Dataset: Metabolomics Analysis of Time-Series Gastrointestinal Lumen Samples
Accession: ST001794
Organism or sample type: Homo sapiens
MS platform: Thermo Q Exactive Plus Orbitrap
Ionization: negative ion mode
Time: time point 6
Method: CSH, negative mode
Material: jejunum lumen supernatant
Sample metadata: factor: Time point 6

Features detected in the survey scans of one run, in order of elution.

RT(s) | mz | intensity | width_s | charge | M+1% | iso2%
735 | 508.984 | 7.4e4 | 3 | - | - | -
735 | 450.314 | 6.4e4 | 8 | - | - | -
735 | 297.243 | 6.4e4 | 13 | - | - | -
736 | 212.127 | 6.3e5 | 3 | - | - | -
736 | 140.986 | 2.3e5 | 4 | - | - | -
736 | 211.226 | 1.9e5 | 4 | - | - | -
736 | 141.047 | 1.7e5 | 3 | - | - | -
736 | 184.096 | 1.7e5 | 4 | - | - | -
736 | 233.154 | 1.6e5 | 6 | - | - | -
736 | 160.096 | 1.3e5 | 4 | - | - | -
737 | 284.267 | 5.6e5 | 42 | - | - | -
737 | 225.110 | 2.8e5 | 31 | - | - | -
737 | 365.266 | 2.4e5 | 32 | - | - | -
737 | 417.321 | 2.4e5 | 10 | - | - | -
737 | 508.375 | 1.2e5 | 3 | - | - | -
737 | 1012.077 | 1.2e5 | 3 | - | - | -
737 | 705.551 | 1.1e5 | 6 | - | - | -
737 | 115.919 | 1.8e5 | 1 | - | - | -
737 | 312.171 | 1.5e5 | 13 | - | - | -
738 | 168.029 | 6.8e4 | 11 | - | - | -
738 | 150.055 | 6.4e4 | 10 | - | - | -
738 | 158.081 | 1.2e5 | 4 | - | - | -
738 | 324.921 | 7.5e4 | 18 | - | - | -
738 | 187.096 | 6.5e4 | 7 | - | - | -
739 | 373.278 | 1.1e5 | 4 | - | - | -
739 | 330.999 | 1.0e5 | 12 | - | - | -
739 | 292.191 | 1.4e5 | 3 | - | - | -
740 | 211.066 | 6.7e4 | 5 | - | - | -
740 | 364.225 | 6.4e4 | 11 | - | - | -
740 | 196.024 | 2.1e5 | 13 | - | - | -
740 | 370.258 | 1.5e5 | 7 | - | - | -
740 | 185.117 | 1.3e5 | 14 | - | - | -
740 | 283.254 | 7.1e4 | 5 | - | - | -
740 | 197.042 | 6.9e4 | 8 | - | - | -
740 | 407.187 | 6.5e4 | 4 | - | - | -
741 | 148.112 | 1.7e5 | 5 | - | - | -
741 | 213.133 | 1.4e5 | 9 | - | - | -
741 | 273.978 | 6.7e4 | 14 | - | - | -
741 | 169.086 | 1.1e5 | 3 | - | - | -
742 | 121.028 | 3.9e5 | 35 | - | - | -
742 | 389.290 | 1.8e5 | 4 | - | - | -
742 | 348.230 | 1.4e5 | 9 | - | - | -
742 | 234.133 | 6.4e4 | 8 | - | - | -
742 | 158.977 | 6.2e4 | 3 | - | - | -
742 | 135.034 | 2.1e5 | 10 | - | - | -
742 | 221.154 | 1.5e5 | 7 | - | - | -
742 | 181.053 | 1.4e5 | 20 | - | - | -
742 | 240.105 | 1.1e5 | 6 | - | - | -
742 | 123.007 | 6.8e4 | 32 | - | - | -
742 | 165.021 | 6.6e4 | 6 | - | - | -
743 | 268.116 | 1.5e5 | 5 | - | - | -
743 | 204.939 | 1.1e5 | 4 | - | - | -
743 | 441.280 | 1.1e5 | 6 | - | - | -
743 | 157.086 | 3.6e5 | 34 | - | - | -
743 | 144.110 | 1.8e5 | 10 | - | - | -
743 | 213.014 | 1.5e5 | 3 | - | - | -
744 | 183.032 | 1.3e5 | 3 | - | - | -
744 | 332.235 | 7.0e4 | 6 | - | - | -
744 | 322.966 | 6.5e4 | 6 | - | - | -
745 | 186.112 | 6.3e5 | 41 | - | - | -
745 | 409.290 | 5.4e5 | 27 | - | - | -
745 | 394.286 | 5.2e5 | 38 | - | - | -
745 | 126.091 | 4.3e5 | 34 | - | - | -
745 | 159.101 | 4.2e5 | 33 | - | - | -
745 | 171.101 | 3.4e5 | 43 | - | - | -
745 | 356.280 | 3.3e5 | 19 | - | - | -
745 | 274.180 | 3.0e5 | 32 | - | - | -
745 | 118.968 | 2.3e5 | 12 | - | - | -
745 | 333.262 | 2.2e5 | 3 | - | - | -
745 | 290.175 | 1.9e5 | 17 | - | - | -
745 | 1370.130 | 1.4e5 | 4 | - | - | -
745 | 370.259 | 1.3e5 | 3 | - | - | -
745 | 242.175 | 1.3e5 | 3 | - | - | -
745 | 297.243 | 1.2e5 | 3 | - | - | -
745 | 344.135 | 1.1e5 | 2 | - | - | -
745 | 334.106 | 1.1e5 | 3 | - | - | -
745 | 129.091 | 3.1e5 | 39 | - | - | -
745 | 297.152 | 2.9e5 | 33 | - | - | -
745 | 372.274 | 2.7e5 | 10 | - | - | -
745 | 281.248 | 2.3e5 | 34 | - | - | -
745 | 227.201 | 2.3e5 | 19 | - | - | -
745 | 352.212 | 2.1e5 | 5 | - | - | -
745 | 483.327 | 1.6e5 | 2 | - | - | -
745 | 232.169 | 1.6e5 | 4 | - | - | -
745 | 357.283 | 1.5e5 | 3 | - | - | -
745 | 354.264 | 1.4e5 | 3 | - | - | -
745 | 339.199 | 1.4e5 | 6 | - | - | -
745 | 265.946 | 1.4e5 | 4 | - | - | -
745 | 239.126 | 1.3e5 | 3 | - | - | -
745 | 203.031 | 1.3e5 | 4 | - | - | -
745 | 215.081 | 1.0e5 | 4 | - | - | -
745 | 211.094 | 7.5e4 | 5 | - | - | -
745 | 174.112 | 1.6e5 | 9 | - | - | -
745 | 150.000 | 1.3e5 | 8 | - | - | -
745 | 421.298 | 6.4e4 | 8 | - | - | -
746 | 129.054 | 2.2e5 | 27 | - | - | -
746 | 226.144 | 1.2e5 | 4 | - | - | -
746 | 309.170 | 1.1e5 | 9 | - | - | -
746 | 132.055 | 1.4e5 | 4 | - | - | -
746 | 252.946 | 6.4e4 | 9 | - | - | -
747 | 328.167 | 1.3e5 | 14 | - | - | -
747 | 304.208 | 1.3e5 | 3 | - | - | -
747 | 146.023 | 1.1e5 | 3 | - | - | -
747 | 136.015 | 1.0e5 | 8 | - | - | -
748 | 158.125 | 1.1e5 | 7 | - | - | -
748 | 135.034 | 2.0e5 | 6 | - | - | -
748 | 141.022 | 1.6e5 | 9 | - | - | -
748 | 291.043 | 1.2e5 | 3 | - | - | -
749 | 212.100 | 2.1e5 | 9 | - | - | -
749 | 265.147 | 1.3e5 | 4 | - | - | -
749 | 294.986 | 6.5e4 | 9 | - | - | -
749 | 151.039 | 1.9e5 | 17 | - | - | -
749 | 338.936 | 1.4e5 | 14 | - | - | -
750 | 118.968 | 2.4e5 | 5 | - | - | -
750 | 123.011 | 2.1e5 | 11 | - | - | -
750 | 375.178 | 1.4e5 | 6 | - | - | -
750 | 324.921 | 1.3e5 | 12 | - | - | -
750 | 168.029 | 1.2e5 | 13 | - | - | -
751 | 212.096 | 2.0e5 | 11 | - | - | -
751 | 270.942 | 1.2e5 | 5 | - | - | -
751 | 171.019 | 1.1e5 | 4 | - | - | -
751 | 287.114 | 1.1e5 | 10 | - | - | -
751 | 140.107 | 1.1e5 | 3 | - | - | -
751 | 483.327 | 1.1e5 | 6 | - | - | -
751 | 141.011 | 2.6e5 | 8 | - | - | -
751 | 254.100 | 9.3e4 | 9 | - | - | -
751 | 146.964 | 6.2e4 | 7 | - | - | -
752 | 577.413 | 1.4e5 | 5 | - | - | -
752 | 287.197 | 1.1e5 | 26 | - | - | -
752 | 158.970 | 7.2e4 | 5 | - | - | -
752 | 262.067 | 6.5e4 | 12 | - | - | -
752 | 138.018 | 1.7e5 | 5 | - | - | -
752 | 322.021 | 1.5e5 | 10 | - | - | -
752 | 255.153 | 1.5e5 | 3 | - | - | -
752 | 119.945 | 1.4e5 | 15 | - | - | -
752 | 461.366 | 1.0e5 | 5 | - | - | -
753 | 121.028 | 3.4e5 | 12 | - | - | -
753 | 172.096 | 3.0e5 | 29 | - | - | -
753 | 198.047 | 1.2e5 | 6 | - | - | -
753 | 330.999 | 6.6e4 | 4 | - | - | -
753 | 263.949 | 3.1e5 | 24 | - | - | -
753 | 143.990 | 1.8e5 | 7 | - | - | -
753 | 135.044 | 1.4e5 | 6 | - | - | -
753 | 132.055 | 1.3e5 | 2 | - | - | -
754 | 118.968 | 2.7e5 | 10 | - | - | -
754 | 131.070 | 1.9e5 | 7 | - | - | -
754 | 137.026 | 1.7e5 | 7 | - | - | -
754 | 226.053 | 1.4e5 | 3 | - | - | -
754 | 215.081 | 1.2e5 | 4 | - | - | -
754 | 240.982 | 1.1e5 | 11 | - | - | -
755 | 411.287 | 1.9e5 | 12 | - | - | -
755 | 213.925 | 1.8e5 | 9 | - | - | -
756 | 326.918 | 6.6e4 | 8 | - | - | -
756 | 234.134 | 6.3e4 | 2 | - | - | -
756 | 435.341 | 2.1e5 | 4 | - | - | -
756 | 211.225 | 1.7e5 | 4 | - | - | -
756 | 236.104 | 1.1e5 | 5 | - | - | -
756 | 158.081 | 6.6e4 | 8 | - | - | -
757 | 143.070 | 1.6e5 | 8 | - | - | -
757 | 118.028 | 2.7e5 | 44 | - | - | -
757 | 135.034 | 2.6e5 | 10 | - | - | -
757 | 241.019 | 1.6e5 | 13 | - | - | -
757 | 240.160 | 1.1e5 | 29 | - | - | -
758 | 291.043 | 1.0e5 | 3 | - | - | -
758 | 619.460 | 9.9e4 | 11 | - | - | -
758 | 232.975 | 6.6e4 | 18 | - | - | -
758 | 198.974 | 1.7e5 | 7 | - | - | -
758 | 350.962 | 1.5e5 | 3 | - | - | -
758 | 282.975 | 1.4e5 | 5 | - | - | -
758 | 304.209 | 1.3e5 | 2 | - | - | -
758 | 269.248 | 1.1e5 | 4 | - | - | -
758 | 322.966 | 6.7e4 | 3 | - | - | -
758 | 245.983 | 2.2e5 | 2 | - | - | -
758 | 369.996 | 2.0e5 | 6 | - | - | -
759 | 116.971 | 6.2e5 | 53 | - | - | -
759 | 241.105 | 1.4e5 | 4 | - | - | -
759 | 213.021 | 1.4e5 | 13 | - | - | -
759 | 137.034 | 1.0e5 | 5 | - | - | -
759 | 136.990 | 2.4e5 | 20 | - | - | -
759 | 287.114 | 1.2e5 | 7 | - | - | -
760 | 215.081 | 1.1e5 | 4 | - | - | -
760 | 137.026 | 1.8e5 | 4 | - | - | -
760 | 286.035 | 1.6e5 | 4 | - | - | -
760 | 216.933 | 1.3e5 | 2 | - | - | -
761 | 211.928 | 5.0e5 | 24 | - | - | -
761 | 226.090 | 4.5e5 | 30 | - | - | -
761 | 134.046 | 3.7e5 | 5 | - | - | -
761 | 334.950 | 2.4e5 | 6 | - | - | -
761 | 266.962 | 2.0e5 | 16 | - | - | -
761 | 320.934 | 1.3e5 | 3 | - | - | -
761 | 341.127 | 1.1e5 | 10 | - | - | -
761 | 393.296 | 7.8e4 | 2 | - | - | -
761 | 145.086 | 3.7e5 | 7 | - | - | -
761 | 173.117 | 3.2e5 | 7 | - | - | -
761 | 220.019 | 2.8e5 | 2 | - | - | -
761 | 215.003 | 2.7e5 | 3 | - | - | -
761 | 183.032 | 1.9e5 | 6 | - | - | -
761 | 160.978 | 1.5e5 | 8 | - | - | -
761 | 305.986 | 1.3e5 | 3 | - | - | -
761 | 294.986 | 1.2e5 | 3 | - | - | -
762 | 116.927 | 5.6e5 | 7 | - | - | -
762 | 348.965 | 5.2e5 | 5 | - | - | -
762 | 155.000 | 5.1e5 | 2 | - | - | -
762 | 269.088 | 3.7e5 | 6 | - | - | -
762 | 171.026 | 3.3e5 | 3 | - | - | -
762 | 142.995 | 3.0e5 | 2 | - | - | -
762 | 272.095 | 2.8e5 | 5 | - | - | -
762 | 430.968 | 2.7e5 | 3 | - | - | -
762 | 262.020 | 2.4e5 | 1 | - | - | -
762 | 346.065 | 2.0e5 | 4 | - | - | -
762 | 302.088 | 1.7e5 | 5 | - | - | -
762 | 258.079 | 1.4e5 | 4 | - | - | -
762 | 362.981 | 5.6e5 | 11 | - | - | -
762 | 321.017 | 5.0e5 | 2 | - | - | -
762 | 444.983 | 4.9e5 | 2 | - | - | -
762 | 494.969 | 4.8e5 | 2 | - | - | -
762 | 646.990 | 4.7e5 | 1 | - | - | -
762 | 280.978 | 4.4e5 | 48 | - | - | -
762 | 256.082 | 4.2e5 | 4 | - | - | -
762 | 389.005 | 3.7e5 | 2 | - | - | -
762 | 526.987 | 3.5e5 | 2 | - | - | -
762 | 154.995 | 3.2e5 | 3 | - | - | -
762 | 170.006 | 2.9e5 | 2 | - | - | -
762 | 446.027 | 2.5e5 | 2 | - | - | -
762 | 482.984 | 2.4e5 | 3 | - | - | -
762 | 240.978 | 2.2e5 | 6 | - | - | -
762 | 366.992 | 2.1e5 | 2 | - | - | -
762 | 364.978 | 2.1e5 | 2 | - | - | -
762 | 125.042 | 2.0e5 | 3 | - | - | -
762 | 284.990 | 1.8e5 | 2 | - | - | -
762 | 240.105 | 1.7e5 | 3 | - | - | -
762 | 254.960 | 1.5e5 | 3 | - | - | -
762 | 579.004 | 6.0e5 | 2 | - | - | -
762 | 194.987 | 5.8e5 | 2 | - | - | -
762 | 593.019 | 5.7e5 | 2 | - | - | -
762 | 511.016 | 5.4e5 | 3 | - | - | -
762 | 497.001 | 5.4e5 | 3 | - | - | -
762 | 577.008 | 5.1e5 | 2 | - | - | -
762 | 480.986 | 4.7e5 | 2 | - | - | -
762 | 656.996 | 3.9e5 | 1 | - | - | -
762 | 675.022 | 3.8e5 | 2 | - | - | -
762 | 562.990 | 3.7e5 | 2 | - | - | -
762 | 673.025 | 3.2e5 | 1 | - | - | -
762 | 728.995 | 2.4e5 | 2 | - | - | -
762 | 628.964 | 1.4e5 | 2 | - | - | -
763 | 316.977 | 4.9e5 | 2 | - | - | -
763 | 398.984 | 4.4e5 | 2 | - | - | -
763 | 574.992 | 4.4e5 | 2 | - | - | -
763 | 202.986 | 3.4e5 | 4 | - | - | -
763 | 492.989 | 3.3e5 | 3 | - | - | -
763 | 642.980 | 3.2e5 | 2 | - | - | -
763 | 564.987 | 3.2e5 | 3 | - | - | -
763 | 560.976 | 2.9e5 | 2 | - | - | -
763 | 248.996 | 2.0e5 | 2 | - | - | -
763 | 347.010 | 1.3e5 | 3 | - | - | -
763 | 116.919 | 1.1e5 | 5 | - | - | -
763 | 294.078 | 8.5e4 | 3 | - | - | -
763 | 332.994 | 8.2e4 | 3 | - | - | -
763 | 181.008 | 3.8e5 | 2 | - | - | -
763 | 478.973 | 2.8e5 | 2 | - | - | -
763 | 410.986 | 2.5e5 | 8 | - | - | -
763 | 396.970 | 1.3e5 | 3 | - | - | -
763 | 429.013 | 1.0e5 | 3 | - | - | -
763 | 129.974 | 7.8e4 | 3 | - | - | -
764 | 344.135 | 4.8e5 | 5 | - | - | -
764 | 114.935 | 3.7e5 | 5 | - | - | -
764 | 123.901 | 3.2e5 | 3 | - | - | -
764 | 300.126 | 1.9e5 | 3 | - | - | -
764 | 262.020 | 1.9e5 | 2 | - | - | -
765 | 186.038 | 2.2e5 | 2 | - | - | -
766 | 211.226 | 1.8e5 | 5 | - | - | -
766 | 143.990 | 2.1e5 | 8 | - | - | -
766 | 135.034 | 2.3e5 | 12 | - | - | -
766 | 212.048 | 1.4e5 | 9 | - | - | -
766 | 269.248 | 8.7e4 | 4 | - | - | -
767 | 213.089 | 1.4e5 | 7 | - | - | -
767 | 411.023 | 8.8e4 | 5 | - | - | -
767 | 198.896 | 2.0e5 | 6 | - | - | -
767 | 243.952 | 1.5e5 | 3 | - | - | -
768 | 264.016 | 1.1e5 | 6 | - | - | -
768 | 213.023 | 1.1e5 | 3 | - | - | -
768 | 227.201 | 8.4e4 | 6 | - | - | -
769 | 146.964 | 6.3e5 | 7 | - | - | -
769 | 114.935 | 2.6e5 | 3 | - | - | -
769 | 157.969 | 1.8e5 | 9 | - | - | -
769 | 336.963 | 8.7e4 | 2 | - | - | -
770 | 220.991 | 1.1e5 | 6 | - | - | -
771 | 213.133 | 1.2e5 | 3 | - | - | -
773 | 114.935 | 2.0e5 | 2 | - | - | -
773 | 139.006 | 1.4e5 | 3 | - | - | -
774 | 256.082 | 9.3e4 | 5 | - | - | -
775 | 196.900 | 1.8e5 | 12 | - | - | -
779 | 144.974 | 4.1e5 | 2 | - | - | -
